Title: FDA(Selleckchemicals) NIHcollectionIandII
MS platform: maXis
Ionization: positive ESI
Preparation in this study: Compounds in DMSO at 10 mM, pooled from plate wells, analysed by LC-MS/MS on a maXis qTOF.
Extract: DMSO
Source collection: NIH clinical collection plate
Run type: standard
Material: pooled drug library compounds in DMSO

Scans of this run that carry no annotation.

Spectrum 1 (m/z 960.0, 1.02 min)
(960.1, 6)
(960.0, 100)
(957.3, 7)
(866.0, 6)
(161.0, 7)
(124.1, 5)

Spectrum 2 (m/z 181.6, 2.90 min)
(181.6, 100)
(173.6, 3)
(173.1, 11)
(172.6, 57)

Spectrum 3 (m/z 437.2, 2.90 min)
(437.2, 8)
(415.2, 7)
(363.4, 5)
(363.2, 16)
(362.2, 5)
(362.2, 100)
(358.8, 4)
(355.0, 4)
(332.0, 4)
(319.2, 10)
(318.2, 49)
(316.1, 8)
(271.9, 5)
(268.1, 5)
(267.1, 4)
(262.1, 4)
(261.1, 40)
(255.1, 5)
(253.1, 8)
(241.1, 5)
(221.2, 9)
(221.1, 8)
(206.4, 5)
(203.1, 4)
(184.1, 4)
(178.5, 5)
(102.9, 5)
(60.3, 4)

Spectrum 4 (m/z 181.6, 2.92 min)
(181.6, 100)
(175.0, 3)
(174.0, 3)
(173.1, 8)
(172.6, 34)
(163.0, 3)
(163.0, 2)
(158.0, 2)
(155.1, 3)
(154.1, 2)
(153.1, 3)
(148.1, 2)
(148.0, 2)
(147.0, 3)
(146.0, 3)
(142.0, 8)
(138.9, 2)
(135.5, 3)
(133.5, 2)
(133.0, 3)
(132.0, 2)
(125.0, 2)
(117.9, 2)
(116.0, 3)
(109.0, 3)
(102.1, 4)
(76.8, 3)
(63.2, 3)
(56.7, 3)
(53.3, 2)

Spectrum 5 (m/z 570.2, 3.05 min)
(326.2, 4)
(325.2, 21)
(324.2, 100)
(271.0, 19)
(270.0, 6)
(269.0, 83)
(173.0, 7)
(151.0, 5)

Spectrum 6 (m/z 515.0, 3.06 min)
(424.8, 7)
(418.1, 9)
(403.8, 7)
(399.9, 8)
(399.2, 7)
(397.8, 8)
(330.6, 7)
(325.0, 7)
(324.2, 5)
(310.0, 8)
(272.3, 7)
(271.0, 18)
(270.0, 16)
(269.0, 100)
(267.1, 9)
(226.9, 7)
(179.0, 7)
(175.1, 8)
(174.0, 8)
(173.0, 7)
(165.0, 7)
(102.9, 9)

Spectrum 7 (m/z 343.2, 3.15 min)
(343.2, 100)
(343.1, 8)
(341.3, 8)
(326.2, 8)
(325.2, 32)
(314.1, 6)
(298.1, 6)
(295.2, 8)
(289.2, 8)
(279.2, 23)
(267.2, 16)
(266.2, 7)
(265.2, 6)
(257.3, 7)
(252.1, 10)
(251.1, 10)
(242.1, 6)
(239.1, 9)
(223.1, 10)
(221.1, 11)
(219.1, 6)
(195.1, 6)
(191.1, 9)
(175.0, 6)
(173.1, 13)
(171.1, 13)
(163.1, 6)
(161.1, 6)
(159.1, 6)
(158.1, 6)
(147.1, 25)
(144.9, 8)
(131.1, 6)
(125.1, 6)
(121.1, 7)
(99.0, 6)

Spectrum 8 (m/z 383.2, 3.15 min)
(383.3, 2)
(383.2, 100)
(381.2, 2)
(343.2, 2)
(336.0, 2)
(331.2, 2)
(309.2, 2)
(307.1, 2)
(300.8, 2)
(239.4, 2)
(227.1, 2)
(186.1, 2)
(165.1, 2)
(133.1, 2)
(78.0, 2)
(45.0, 2)

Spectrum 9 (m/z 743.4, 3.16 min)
(743.4, 28)
(403.2, 5)
(402.2, 8)
(401.2, 27)
(385.2, 7)
(384.2, 27)
(383.2, 100)

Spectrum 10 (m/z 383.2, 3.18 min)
(383.4, 3)
(383.2, 100)
(381.2, 2)
(335.1, 4)
(325.1, 3)
(322.2, 4)
(296.2, 3)
(293.0, 3)
(282.8, 3)
(277.1, 3)
(270.7, 3)
(259.1, 3)
(253.1, 4)
(251.2, 3)
(245.2, 5)
(228.0, 3)
(217.7, 3)
(201.6, 4)
(175.1, 3)
(175.1, 4)
(140.1, 3)
(137.4, 4)
(124.2, 4)
(98.7, 3)

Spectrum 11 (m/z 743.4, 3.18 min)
(743.4, 48)
(743.2, 5)
(741.4, 7)
(653.0, 5)
(640.2, 5)
(628.8, 6)
(575.1, 6)
(564.7, 5)
(535.1, 6)
(531.1, 5)
(457.8, 6)
(403.2, 5)
(402.2, 8)
(401.2, 25)
(387.2, 6)
(387.1, 5)
(385.2, 8)
(384.2, 38)
(383.2, 100)
(381.2, 4)
(381.1, 7)
(379.2, 5)
(361.2, 4)
(331.1, 5)
(329.6, 5)
(307.9, 5)
(271.1, 5)
(262.1, 5)
(218.5, 8)
(163.1, 5)

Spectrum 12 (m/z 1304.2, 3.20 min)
(1090.5, 4)
(956.6, 4)
(946.0, 6)
(945.0, 23)
(944.0, 100)
(401.2, 11)
(384.2, 8)
(383.2, 42)
(344.7, 4)
(238.0, 5)

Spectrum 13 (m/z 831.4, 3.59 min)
(831.4, 10)
(428.2, 25)
(427.2, 100)

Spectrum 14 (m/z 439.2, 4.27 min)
(439.4, 2)
(439.3, 2)
(439.2, 100)
(439.1, 3)
(436.2, 3)
(433.2, 3)
(423.2, 3)
(421.0, 3)
(419.0, 3)
(418.0, 3)
(400.0, 3)
(393.0, 3)
(379.6, 3)
(379.2, 3)
(375.2, 3)
(369.1, 4)
(363.2, 3)
(362.0, 3)
(359.0, 3)
(358.0, 4)
(357.8, 4)
(341.2, 3)
(341.0, 2)
(325.0, 4)
(305.0, 3)
(301.9, 3)
(301.0, 4)
(299.1, 3)
(284.2, 3)
(284.0, 3)
(266.9, 3)
(213.1, 3)
(197.1, 3)
(135.1, 4)
(130.1, 3)
(115.1, 3)

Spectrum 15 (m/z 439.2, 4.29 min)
(439.3, 1)
(439.3, 1)
(439.2, 100)
(437.2, 1)
(437.2, 1)
(435.4, 1)
(431.2, 1)
(428.2, 2)
(419.6, 2)
(418.9, 1)
(376.8, 1)
(368.5, 2)
(366.0, 2)
(364.2, 1)
(363.2, 2)
(362.3, 1)
(360.2, 2)
(344.6, 1)
(343.1, 2)
(341.2, 2)
(330.5, 1)
(328.9, 1)
(326.0, 1)
(325.1, 2)
(314.0, 1)
(272.5, 1)
(251.5, 2)
(236.9, 1)
(224.6, 2)
(215.1, 1)
(203.0, 1)
(198.7, 1)
(98.1, 2)

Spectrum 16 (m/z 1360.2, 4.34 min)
(1213.6, 6)
(1209.1, 6)
(1089.9, 7)
(1009.2, 12)
(1007.5, 6)
(999.1, 7)
(992.6, 6)
(946.0, 5)
(945.2, 7)
(945.0, 46)
(944.0, 100)
(783.6, 7)
(668.3, 8)
(590.0, 9)
(227.3, 7)
(130.8, 8)

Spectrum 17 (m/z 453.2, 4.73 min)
(453.2, 100)
(450.1, 3)
(442.4, 4)
(430.2, 4)
(374.9, 3)
(340.9, 3)
(339.3, 3)
(324.4, 4)
(316.9, 3)
(290.8, 4)
(285.2, 4)
(247.9, 3)

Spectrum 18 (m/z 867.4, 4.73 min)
(774.7, 4)
(455.2, 13)
(454.2, 29)
(453.2, 100)

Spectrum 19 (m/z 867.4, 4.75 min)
(455.2, 13)
(454.2, 33)
(453.2, 100)
(437.2, 4)

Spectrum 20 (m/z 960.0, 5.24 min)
(960.2, 4)
(960.0, 100)
(931.6, 4)
(891.7, 4)
(829.8, 4)
(735.0, 5)
(708.9, 4)
(662.8, 4)
(526.9, 4)
(490.8, 4)
(397.1, 4)
(337.8, 4)
(227.0, 4)
(102.3, 4)

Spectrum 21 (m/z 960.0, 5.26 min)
(960.0, 100)
(958.0, 4)
(877.3, 4)
(851.7, 4)
(785.9, 4)
(746.6, 4)
(724.7, 4)
(597.0, 4)
(553.7, 4)
(482.9, 3)
(329.2, 4)
(69.2, 6)

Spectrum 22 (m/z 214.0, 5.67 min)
(214.0, 100)
(213.9, 5)
(211.9, 5)
(183.9, 6)
(181.0, 8)
(180.0, 6)
(179.0, 22)
(178.0, 6)
(177.1, 5)
(166.0, 5)
(161.0, 5)
(150.0, 10)
(136.1, 7)
(133.1, 5)
(126.0, 5)
(124.0, 5)
(112.1, 6)
(101.9, 8)
(101.0, 5)
(84.8, 5)
(70.9, 6)

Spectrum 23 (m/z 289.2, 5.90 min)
(289.2, 100)
(277.1, 5)
(267.0, 4)
(263.9, 4)
(254.2, 4)
(251.1, 5)
(251.1, 3)
(251.0, 4)
(242.8, 3)
(236.0, 3)
(234.1, 7)
(233.1, 40)
(227.9, 4)
(208.4, 5)
(205.9, 4)
(196.2, 3)
(186.1, 4)
(177.0, 4)
(140.1, 3)
(139.0, 4)
(128.1, 4)

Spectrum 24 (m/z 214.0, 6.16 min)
(214.3, 6)
(214.0, 100)
(199.0, 7)
(195.9, 10)
(194.0, 8)
(193.0, 9)
(182.1, 6)
(181.0, 6)
(179.0, 24)
(173.0, 8)
(168.0, 4)
(167.0, 7)
(165.9, 6)
(165.0, 6)
(162.4, 7)
(159.6, 10)
(155.0, 7)
(152.0, 6)
(151.0, 9)
(150.0, 12)
(149.0, 9)
(138.0, 7)
(137.1, 6)
(135.1, 18)
(123.0, 10)
(114.0, 9)
(112.0, 6)
(111.3, 9)
(107.3, 8)
(95.1, 7)
(58.5, 7)
(52.3, 7)
(49.9, 8)

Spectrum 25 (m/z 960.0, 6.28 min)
(960.0, 100)
(928.0, 4)
(909.5, 4)
(896.7, 5)
(890.8, 3)
(882.0, 5)
(882.0, 3)
(866.7, 4)
(861.9, 4)
(843.6, 4)
(835.7, 4)
(823.8, 4)
(806.0, 3)
(709.8, 3)
(623.7, 4)
(610.9, 3)
(575.9, 6)
(491.9, 3)
(340.9, 5)
(226.9, 4)
(159.0, 3)
(108.0, 3)

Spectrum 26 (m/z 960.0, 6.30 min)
(960.2, 4)
(960.0, 100)
(959.8, 5)
(958.0, 3)
(957.6, 4)
(898.6, 4)
(884.7, 4)
(883.7, 4)
(878.3, 5)
(874.1, 5)
(861.7, 4)
(856.2, 4)
(847.8, 4)
(795.4, 4)
(765.2, 5)
(758.8, 4)
(714.1, 4)
(710.3, 4)
(693.0, 5)
(657.7, 4)
(597.2, 4)
(570.7, 4)
(504.8, 4)
(481.9, 4)
(387.0, 4)
(349.9, 4)
(343.2, 5)
(339.2, 4)
(314.1, 4)
(269.0, 4)
(243.9, 4)
(227.0, 6)
(196.9, 4)
(159.0, 4)

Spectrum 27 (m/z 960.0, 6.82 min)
(960.0, 100)
(958.0, 3)
(910.7, 6)
(900.8, 4)
(883.2, 4)
(851.7, 3)
(815.8, 5)
(808.9, 4)
(790.1, 4)
(764.3, 6)
(751.8, 4)
(730.7, 5)
(395.3, 4)
(206.1, 4)
(135.0, 4)
(123.9, 5)

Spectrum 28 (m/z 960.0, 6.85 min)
(960.1, 13)
(960.0, 100)
(922.5, 7)
(845.7, 6)
(832.2, 8)
(815.4, 7)
(806.7, 7)
(806.6, 10)
(806.0, 7)
(682.7, 7)
(596.2, 11)
(227.0, 7)
(175.0, 8)

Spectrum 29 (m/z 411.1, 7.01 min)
(411.1, 5)
(411.1, 100)
(409.3, 5)
(372.2, 8)
(371.2, 4)
(369.3, 5)
(369.1, 5)
(350.1, 5)
(346.9, 5)
(346.2, 6)
(336.1, 5)
(313.1, 5)
(302.2, 5)
(297.2, 5)
(243.4, 4)
(223.1, 4)
(184.9, 5)
(153.1, 5)
(108.0, 6)

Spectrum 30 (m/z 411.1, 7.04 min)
(411.3, 3)
(411.1, 100)
(410.9, 3)
(391.2, 4)
(371.2, 3)
(370.2, 4)
(368.6, 4)
(363.2, 3)
(351.5, 3)
(350.2, 3)
(349.3, 4)
(335.2, 3)
(308.0, 3)
(304.9, 3)
(301.2, 5)
(301.1, 7)

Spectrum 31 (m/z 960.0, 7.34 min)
(960.1, 5)
(960.0, 100)
(903.8, 5)
(897.0, 5)
(882.0, 6)
(863.6, 4)
(799.8, 5)
(766.8, 5)
(707.3, 7)
(556.9, 5)
(472.8, 5)
(435.9, 5)
(424.9, 6)
(362.9, 3)
(271.0, 5)
(159.0, 5)

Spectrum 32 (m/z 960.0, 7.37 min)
(960.1, 6)
(960.0, 100)
(958.0, 5)
(910.7, 7)
(896.2, 5)
(885.3, 6)
(879.6, 5)
(870.8, 5)
(870.7, 6)
(864.3, 5)
(848.8, 6)
(847.4, 6)
(818.3, 6)
(787.2, 6)
(689.1, 7)
(648.9, 5)
(644.9, 10)
(608.8, 5)
(473.8, 8)
(353.9, 6)
(347.2, 5)
(271.0, 11)
(227.0, 14)
(213.0, 6)

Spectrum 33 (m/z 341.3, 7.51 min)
(341.3, 100)
(300.0, 6)
(299.9, 11)
(272.1, 5)
(255.1, 7)
(227.0, 7)
(219.6, 6)
(174.3, 7)
(102.4, 9)

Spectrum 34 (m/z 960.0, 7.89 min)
(960.0, 100)
(958.0, 4)
(908.9, 5)
(897.7, 4)
(896.0, 5)
(884.3, 5)
(879.2, 4)
(865.8, 5)
(828.0, 4)
(820.8, 4)
(799.2, 4)
(692.7, 4)
(568.2, 4)
(362.9, 4)
(339.0, 4)
(228.0, 4)
(227.0, 5)
(159.0, 10)
(108.0, 6)

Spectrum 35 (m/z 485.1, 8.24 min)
(485.1, 100)
(484.9, 3)
(484.8, 2)
(483.4, 3)
(483.3, 3)
(482.8, 3)
(482.4, 3)
(482.3, 3)
(465.3, 3)
(454.1, 3)
(452.1, 4)
(441.3, 3)
(424.0, 3)
(401.2, 3)
(369.2, 3)
(352.9, 2)
(266.0, 3)
(245.1, 3)
(239.0, 3)
(236.1, 3)
(226.9, 6)
(206.1, 3)
(134.0, 3)
(67.4, 3)
(54.7, 3)

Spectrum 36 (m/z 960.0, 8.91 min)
(960.1, 6)
(960.0, 100)
(911.8, 4)
(901.9, 5)
(874.1, 4)
(869.0, 5)
(864.3, 6)
(858.8, 5)
(795.2, 5)
(780.8, 5)
(706.8, 6)
(566.9, 5)
(507.9, 5)
(424.9, 5)
(299.9, 5)
(226.9, 18)
(159.1, 5)
(159.0, 5)

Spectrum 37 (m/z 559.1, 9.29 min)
(559.5, 5)
(559.4, 5)
(559.3, 3)
(559.1, 100)
(559.0, 3)
(556.2, 3)
(545.0, 3)
(420.9, 2)
(420.8, 3)
(356.9, 3)
(354.9, 3)
(352.9, 3)
(301.2, 10)
(300.2, 3)
(227.0, 4)
(225.1, 5)
(211.0, 4)
(201.0, 3)
(185.1, 3)
(135.0, 3)

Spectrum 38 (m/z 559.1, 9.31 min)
(559.5, 3)
(559.4, 5)
(559.1, 100)
(559.0, 3)
(559.0, 2)
(525.8, 2)
(525.3, 2)
(523.8, 2)
(504.3, 2)
(492.2, 2)
(479.0, 3)
(440.0, 2)
(435.8, 2)
(374.8, 2)
(374.1, 1)
(356.9, 2)
(356.6, 2)
(352.9, 3)
(333.2, 2)
(330.2, 2)
(282.0, 2)
(251.2, 2)
(250.2, 2)
(227.0, 2)
(226.1, 2)
(216.9, 2)
(184.9, 2)
(159.0, 2)
(135.0, 2)

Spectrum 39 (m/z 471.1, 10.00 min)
(471.3, 11)
(471.1, 100)
(469.0, 5)
(453.7, 4)
(440.5, 4)
(438.8, 7)
(415.6, 5)
(336.9, 4)
(301.2, 5)
(288.0, 5)
(286.0, 6)
(271.0, 8)
(269.0, 4)
(268.0, 6)
(266.0, 5)
(226.9, 5)
(201.0, 4)
(192.1, 4)
(173.1, 5)
(172.1, 24)
(159.0, 10)
(128.1, 4)
(116.1, 11)
(48.3, 4)

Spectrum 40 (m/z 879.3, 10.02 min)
(475.1, 5)
(474.6, 4)
(474.1, 15)
(473.1, 60)
(472.1, 25)
(471.1, 100)
(336.9, 4)
(317.2, 4)
(286.0, 4)
(172.1, 24)
